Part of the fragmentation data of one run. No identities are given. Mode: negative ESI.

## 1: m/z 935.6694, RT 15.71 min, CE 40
above 25% of base peak: 68.0204, 104.1360, 173.2035, 174.0683, 208.7616, 288.1697, 293.7154, 302.2770, 307.7276, 346.0636, 381.1591, 542.1691, 561.8210, 625.3806, 918.0699.

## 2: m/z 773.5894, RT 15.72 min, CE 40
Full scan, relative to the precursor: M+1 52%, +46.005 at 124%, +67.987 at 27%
above 25% of base peak: 302.2915, 773.5953. below 25%: 87.1039, 88.0360, 180.1300, 205.1601, 230.2665, 281.2481, 378.0118, 483.9775, 574.4771, 625.2298.

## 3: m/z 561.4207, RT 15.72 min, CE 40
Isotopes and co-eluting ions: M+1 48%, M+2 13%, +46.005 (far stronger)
above 25% of base peak: 302.3075, 561.4191. below 25%: 329.8869, 516.4288.

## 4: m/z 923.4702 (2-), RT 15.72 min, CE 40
above 25% of base peak: 149.1050, 152.6974, 152.8041, 302.2791, 302.3100, 575.8427, 581.2192, 625.1768, 670.5650, 923.4633.

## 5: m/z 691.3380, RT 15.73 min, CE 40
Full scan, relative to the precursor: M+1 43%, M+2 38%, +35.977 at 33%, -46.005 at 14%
above 25% of base peak: 57.9472, 76.8981, 202.8851, 302.2834, 430.0020, 545.2673.

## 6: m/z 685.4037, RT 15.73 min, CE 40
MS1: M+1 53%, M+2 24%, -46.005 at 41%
above 25% of base peak: 363.1496, 381.1600, 625.3829. below 25%: 210.9566, 302.2957, 365.1295, 423.1154, 441.1274, 625.2750.

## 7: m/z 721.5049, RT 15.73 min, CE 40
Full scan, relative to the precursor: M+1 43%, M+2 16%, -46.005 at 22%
above 25% of base peak: 255.2344, 302.3092, 721.4961. below 25%: 53.9289, 134.0472, 566.7991, 576.9222.

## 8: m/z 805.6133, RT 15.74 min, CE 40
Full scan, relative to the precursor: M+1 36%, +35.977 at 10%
above 25% of base peak: 78.9594, 255.2325, 302.2708, 302.3121, 644.5085, 731.5674. below 25%: 65.0925, 69.8904, 86.0166, 91.8730, 96.9698, 256.2365.

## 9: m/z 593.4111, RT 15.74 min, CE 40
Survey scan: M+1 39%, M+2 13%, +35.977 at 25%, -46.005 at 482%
above 25% of base peak: 156.0435, 172.9541, 263.1250, 302.2973, 397.2797, 420.4150.

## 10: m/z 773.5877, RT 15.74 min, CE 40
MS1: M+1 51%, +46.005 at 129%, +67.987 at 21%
above 25% of base peak: 302.2843. below 25%: 108.1144, 348.9289, 652.6469, 728.1492.

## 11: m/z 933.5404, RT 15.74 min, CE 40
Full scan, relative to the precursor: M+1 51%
above 25% of base peak: 78.9594, 174.1244, 302.2761, 302.3190, 417.6808.

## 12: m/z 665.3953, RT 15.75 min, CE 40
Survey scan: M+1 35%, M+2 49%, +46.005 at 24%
above 25% of base peak: 80.9677, 107.8522, 189.1945, 302.2874, 360.1300, 389.1583, 392.9846, 397.3369, 520.1670.

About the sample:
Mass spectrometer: Thermo Q Exactive HF hybrid Orbitrap
Study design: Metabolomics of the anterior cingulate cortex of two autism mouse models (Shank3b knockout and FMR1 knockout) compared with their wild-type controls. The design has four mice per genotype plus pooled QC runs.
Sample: run type: pooled QC; material: Brain cortex; chromatography: Reversed phase; Thermo Hypersil GOLD aQ (100 x 2.1mm,1.9um)
Project: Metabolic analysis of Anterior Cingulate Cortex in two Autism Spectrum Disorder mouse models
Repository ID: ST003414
